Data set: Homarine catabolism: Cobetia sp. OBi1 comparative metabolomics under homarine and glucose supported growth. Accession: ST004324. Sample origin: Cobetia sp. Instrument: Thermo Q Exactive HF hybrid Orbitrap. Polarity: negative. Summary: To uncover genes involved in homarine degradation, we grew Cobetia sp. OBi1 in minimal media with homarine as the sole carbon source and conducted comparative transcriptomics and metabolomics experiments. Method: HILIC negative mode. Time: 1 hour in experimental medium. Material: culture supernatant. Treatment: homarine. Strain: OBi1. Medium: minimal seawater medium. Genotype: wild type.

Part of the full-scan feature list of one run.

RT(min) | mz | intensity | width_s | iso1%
14.10 | 79.956 | 4.3e5 | 17 | -
14.10 | 141.001 | 3.2e5 | 19 | -
14.10 | 152.917 | 2.6e5 | 15 | -
14.10 | 130.040 | 2.6e5 | 7 | -
14.10 | 157.051 | 2.5e5 | 21 | -
14.10 | 159.067 | 1.7e5 | 38 | -
14.10 | 108.019 | 1.7e5 | 19 | -
14.10 | 147.067 | 1.6e5 | 18 | -
14.10 | 177.078 | 1.5e5 | 35 | -
14.10 | 61.027 | 1.1e5 | 36 | -
14.10 | 236.884 | 9.5e4 | 8 | -
14.12 | 259.840 | 3.9e5 | 11 | -
14.12 | 61.001 | 2.8e5 | 9 | -
14.12 | 122.035 | 2.2e5 | 21 | -
14.12 | 110.035 | 1.8e5 | 18 | -
14.12 | 230.013 | 1.5e5 | 10 | -
14.12 | 67.029 | 1.2e5 | 45 | -
14.12 | 218.894 | 8.2e4 | 11 | -
14.13 | 138.937 | 1.5e5 | 14 | -
14.13 | 154.965 | 1.2e5 | 9 | -
14.15 | 227.120 | 1.6e5 | 31 | -
14.15 | 157.011 | 1.4e5 | 28 | -
14.15 | 195.931 | 9.1e4 | 6 | -
14.15 | 117.928 | 8.5e4 | 9 | -
14.17 | 122.024 | 3.3e5 | 123 | -
14.17 | 115.039 | 1.5e5 | 42 | -
14.17 | 470.886 | 1.1e5 | 15 | -
14.20 | 218.945 | 1.3e5 | 4 | -
14.20 | 227.202 | 6.3e4 | 14 | -
14.21 | 270.926 | 2.3e5 | 4 | -
14.21 | 252.915 | 2.2e5 | 4 | -
14.21 | 238.879 | 1.2e5 | 7 | -
14.21 | 117.091 | 8.8e4 | 11 | -
14.21 | 336.847 | 8.0e4 | 6 | -
14.23 | 107.024 | 2.0e5 | 31 | -
14.24 | 68.013 | 3.8e5 | 8 | -
14.24 | 148.051 | 3.6e5 | 6 | -
14.24 | 82.029 | 3.6e5 | 6 | -
14.24 | 92.024 | 3.3e5 | 10 | -
14.24 | 163.062 | 3.2e5 | 6 | -
14.24 | 136.051 | 3.2e5 | 7 | -
14.24 | 134.035 | 3.0e5 | 6 | -
14.24 | 111.055 | 2.0e5 | 6 | -
14.24 | 138.067 | 1.7e5 | 16 | -
14.24 | 99.019 | 1.3e5 | 37 | -
14.24 | 237.125 | 1.2e5 | 15 | -
14.24 | 152.046 | 1.1e5 | 4 | -
14.24 | 198.079 | 9.7e4 | 7 | -
14.24 | 111.019 | 9.7e4 | 8 | -
14.24 | 137.035 | 9.7e4 | 20 | -
14.24 | 173.083 | 8.1e4 | 4 | -
14.24 | 128.034 | 7.0e4 | 17 | -
14.24 | 100.003 | 5.9e4 | 9 | -
14.26 | 176.932 | 1.4e5 | 9 | -
14.26 | 85.028 | 1.2e5 | 28 | -
14.26 | 146.024 | 8.6e4 | 25 | -
14.26 | 190.073 | 6.4e4 | 15 | -
14.28 | 66.009 | 3.3e5 | 11 | -
14.28 | 90.009 | 2.1e5 | 7 | -
14.28 | 93.008 | 1.6e5 | 9 | -
14.28 | 65.997 | 1.5e5 | 26 | -
14.28 | 195.906 | 6.2e4 | 5 | -
14.29 | 159.011 | 8.4e4 | 8 | -
14.31 | 172.957 | 3.4e5 | 23 | -
14.31 | 154.947 | 1.1e5 | 17 | -
14.32 | 172.007 | 8.1e4 | 58 | -
14.32 | 227.123 | 7.8e4 | 6 | -
14.32 | 123.901 | 5.7e4 | 18 | -
14.32 | 123.926 | 4.2e4 | 6 | -
14.34 | 293.176 | 7.1e4 | 13 | -
14.34 | 216.089 | 6.6e4 | 10 | -
14.36 | 136.051 | 2.7e5 | 11 | -
14.36 | 97.040 | 1.7e5 | 25 | -
14.36 | 161.046 | 9.7e4 | 14 | -
14.37 | 100.039 | 7.6e4 | 26 | -
14.37 | 103.039 | 4.7e4 | 8 | -
14.39 | 172.062 | 1.1e5 | 17 | -
14.39 | 129.030 | 7.3e4 | 48 | -
14.39 | 146.035 | 5.8e4 | 8 | -
14.39 | 108.039 | 5.1e4 | 6 | -
14.39 | 123.994 | 4.3e4 | 4 | -
14.40 | 150.067 | 2.2e5 | 9 | -
14.40 | 98.024 | 1.8e5 | 83 | -
14.40 | 201.078 | 7.0e4 | 8 | -
14.40 | 118.008 | 6.1e4 | 6 | -
14.40 | 117.928 | 4.9e4 | 9 | -
14.42 | 134.035 | 2.4e5 | 9 | -
14.42 | 105.045 | 2.4e5 | 17 | -
14.42 | 162.067 | 1.2e5 | 30 | -
14.42 | 184.063 | 8.0e4 | 8 | -
14.42 | 96.056 | 7.1e4 | 23 | -
14.42 | 136.942 | 5.0e4 | 7 | -
14.43 | 131.036 | 3.0e5 | 10 | -
14.43 | 130.040 | 2.7e5 | 9 | -
14.43 | 133.051 | 1.8e5 | 9 | -
14.43 | 160.051 | 9.2e4 | 8 | -
14.43 | 133.040 | 9.1e4 | 11 | -
14.43 | 61.027 | 8.6e4 | 13 | -
14.43 | 134.960 | 7.0e4 | 14 | -
14.43 | 185.083 | 5.9e4 | 5 | -
